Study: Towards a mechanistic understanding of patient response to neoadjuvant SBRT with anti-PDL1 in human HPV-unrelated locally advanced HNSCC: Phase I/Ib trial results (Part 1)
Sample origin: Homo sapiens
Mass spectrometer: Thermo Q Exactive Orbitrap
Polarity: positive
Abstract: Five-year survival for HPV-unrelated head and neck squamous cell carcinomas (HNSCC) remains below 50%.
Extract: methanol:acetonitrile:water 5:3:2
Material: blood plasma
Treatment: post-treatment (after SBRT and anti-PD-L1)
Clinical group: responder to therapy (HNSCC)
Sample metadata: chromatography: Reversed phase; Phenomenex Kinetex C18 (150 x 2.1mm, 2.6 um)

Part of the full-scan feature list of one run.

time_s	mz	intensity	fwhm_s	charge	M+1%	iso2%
274	124.059	2.6e4	5	-	-	-
274	100.012	2.6e4	3	-	-	-
274	269.107	2.2e4	3	-	-	-
275	115.070	3.2e4	6	-	-	-
275	133.101	2.8e4	5	-	-	-
275	71.030	2.8e4	4	-	-	-
275	179.107	2.4e4	9	-	-	-
275	150.027	2.4e4	3	-	-	-
275	268.979	2.9e4	13	-	-	-
275	353.026	3.6e4	21	-	-	-
275	429.088	3.4e4	3	-	-	-
276	338.017	2.5e4	3	-	-	-
277	69.071	3.2e4	10	-	-	-
277	100.510	2.7e4	3	-	-	-
277	482.154	2.7e4	5	-	-	-
277	137.071	2.6e4	3	-	-	-
277	242.982	2.5e4	3	-	-	-
277	95.050	2.2e4	3	-	-	-
277	354.040	1.0e5	27	-	-	-
277	355.012	9.2e4	14	-	-	-
277	140.070	8.1e4	3	-	-	-
277	370.023	6.8e4	17	-	-	-
277	357.008	4.5e4	19	-	-	-
277	168.102	4.3e4	38	-	-	-
277	292.959	3.8e4	4	-	-	-
277	112.067	3.6e4	23	-	-	-
277	171.993	3.4e4	4	-	-	-
277	120.981	3.3e4	2	-	-	-
277	75.101	3.3e4	8	-	-	-
277	171.065	3.0e4	7	-	-	-
277	196.126	2.9e4	12	-	-	-
277	379.990	2.9e4	3	-	-	-
277	248.095	2.8e4	4	-	-	-
277	208.039	2.8e4	3	-	-	-
277	118.065	2.6e4	9	-	-	-
277	141.051	2.5e4	5	-	-	-
277	161.969	2.5e4	3	-	-	-
277	221.117	2.1e4	4	-	-	-
277	355.025	8.3e4	27	-	-	-
277	127.075	7.0e4	7	-	-	-
277	182.092	3.9e4	11	-	-	-
277	208.097	3.8e4	5	-	-	-
277	332.057	3.6e4	4	-	-	-
277	85.048	3.3e4	4	-	-	-
277	112.967	3.0e4	3	-	-	-
277	213.148	3.0e4	5	-	-	-
277	148.097	2.9e4	2	-	-	-
277	89.072	2.8e4	9	-	-	-
277	109.023	2.7e4	3	-	-	-
277	253.216	2.7e4	16	-	-	-
277	182.058	2.7e4	6	-	-	-
277	199.133	2.7e4	5	-	-	-
277	201.148	2.5e4	7	-	-	-
278	129.074	3.3e4	14	-	-	-
278	343.017	3.0e4	6	-	-	-
278	359.027	1.9e4	2	-	-	-
279	193.122	2.7e4	4	-	-	-
279	150.091	2.9e4	16	-	-	-
279	595.156	2.5e4	2	-	-	-
280	75.045	3.1e4	10	-	-	-
280	612.161	3.1e4	9	-	-	-
280	127.058	2.8e4	11	-	-	-
280	292.961	2.7e4	6	-	-	-
280	159.065	2.4e4	3	-	-	-
280	133.101	2.2e4	3	-	-	-
281	111.541	2.9e4	5	-	-	-
281	124.059	2.9e4	5	-	-	-
281	482.154	2.5e4	2	-	-	-
281	373.016	4.8e4	31	-	-	-
281	187.133	2.7e4	3	-	-	-
281	140.070	7.8e4	7	-	-	-
281	447.099	3.8e4	18	-	-	-
281	182.962	3.4e4	14	-	-	-
282	83.038	2.9e4	3	-	-	-
282	429.088	2.8e4	4	-	-	-
282	94.546	3.1e4	2	-	-	-
282	119.086	2.7e4	2	-	-	-
282	293.232	2.7e4	3	-	-	-
282	171.076	2.7e4	9	-	-	-
282	324.002	2.5e4	4	-	-	-
282	221.117	2.4e4	3	-	-	-
282	216.123	2.4e4	5	-	-	-
283	352.015	2.3e4	5	-	-	-
283	130.123	2.8e4	7	-	-	-
283	146.045	2.7e4	6	-	-	-
283	233.138	2.5e4	3	-	-	-
283	75.101	3.3e4	16	-	-	-
283	100.033	3.2e4	15	-	-	-
283	88.113	3.0e4	5	-	-	-
283	110.522	2.9e4	4	-	-	-
283	146.030	2.7e4	4	-	-	-
284	185.081	3.1e4	22	-	-	-
284	215.016	2.4e4	4	-	-	-
284	290.310	4.8e4	4	-	-	-
284	295.926	4.7e4	3	-	-	-
284	186.112	3.1e4	6	-	-	-
284	208.039	3.0e4	5	-	-	-
284	212.091	2.9e4	13	-	-	-
284	210.061	2.7e4	3	-	-	-
284	141.102	2.7e4	10	-	-	-
284	181.988	2.5e4	4	-	-	-
284	227.022	2.3e4	4	-	-	-
284	69.071	2.8e4	13	-	-	-
284	187.133	2.7e4	5	-	-	-
285	168.123	3.2e4	24	-	-	-
285	116.043	3.2e4	13	-	-	-
285	167.081	3.0e4	13	-	-	-
285	237.221	2.9e4	4	-	-	-
285	357.066	2.8e4	15	-	-	-
285	368.999	3.3e4	6	-	-	-
285	199.133	3.1e4	3	-	-	-
285	218.138	3.0e4	4	-	-	-
285	179.107	2.7e4	6	-	-	-
285	113.096	2.6e4	18	-	-	-
285	447.099	3.8e4	14	-	-	-
285	83.537	3.1e4	18	-	-	-
285	107.086	3.0e4	7	-	-	-
285	106.050	2.8e4	3	-	-	-
285	521.117	2.7e4	10	-	-	-
285	76.077	2.6e4	6	-	-	-
285	150.055	2.5e4	3	-	-	-
285	132.004	2.2e4	5	-	-	-
286	137.071	3.0e4	12	-	-	-
286	171.065	2.8e4	3	-	-	-
287	129.074	1.9e4	3	-	-	-
288	89.072	2.6e4	6	-	-	-
288	147.076	2.2e4	3	-	-	-
288	146.030	2.3e4	2	-	-	-
289	210.061	2.5e4	7	-	-	-
289	165.983	2.3e4	3	-	-	-
289	211.133	2.2e4	7	-	-	-
290	181.072	3.2e4	8	-	-	-
290	213.148	2.9e4	10	-	-	-
290	118.065	2.6e4	5	-	-	-
290	167.081	2.4e4	8	-	-	-
290	119.086	2.3e4	5	-	-	-
290	179.091	2.2e4	3	-	-	-
290	685.204	2.2e4	4	-	-	-
290	121.040	2.2e4	3	-	-	-
291	127.075	6.0e4	3	-	-	-
291	73.533	3.3e4	10	-	-	-
291	263.087	2.7e4	4	-	-	-
291	87.005	2.6e4	2	-	-	-
291	368.999	2.5e4	5	-	-	-
291	352.016	2.2e4	5	-	-	-
291	148.097	2.2e4	3	-	-	-
291	76.076	2.1e4	2	-	-	-
291	88.113	2.1e4	2	-	-	-
291	125.023	2.4e4	10	-	-	-
291	157.974	2.2e4	2	-	-	-
292	168.055	2.7e4	7	-	-	-
292	354.012	2.6e4	3	-	-	-
292	253.216	2.7e4	4	-	-	-
293	108.518	3.2e4	6	-	-	-
293	658.224	2.3e4	3	-	-	-
293	110.522	2.8e4	11	-	-	-
294	127.075	6.4e4	3	-	-	-
294	181.026	2.8e4	13	-	-	-
294	227.022	2.0e4	3	-	-	-
294	217.107	1.9e4	3	-	-	-
294	539.145	2.6e4	8	-	-	-
294	171.065	2.6e4	6	-	-	-
294	147.076	2.2e4	5	-	-	-
295	201.148	2.3e4	3	-	-	-
295	125.023	2.2e4	5	-	-	-
295	127.075	6.3e4	3	-	-	-
295	129.979	2.1e4	3	-	-	-
297	182.058	2.3e4	5	-	-	-
297	150.055	2.3e4	3	-	-	-
297	197.117	2.2e4	3	-	-	-
297	202.029	2.1e4	5	-	-	-
297	152.036	2.2e4	2	-	-	-
298	215.164	1.8e4	2	-	-	-
299	87.005	2.4e4	2	-	-	-
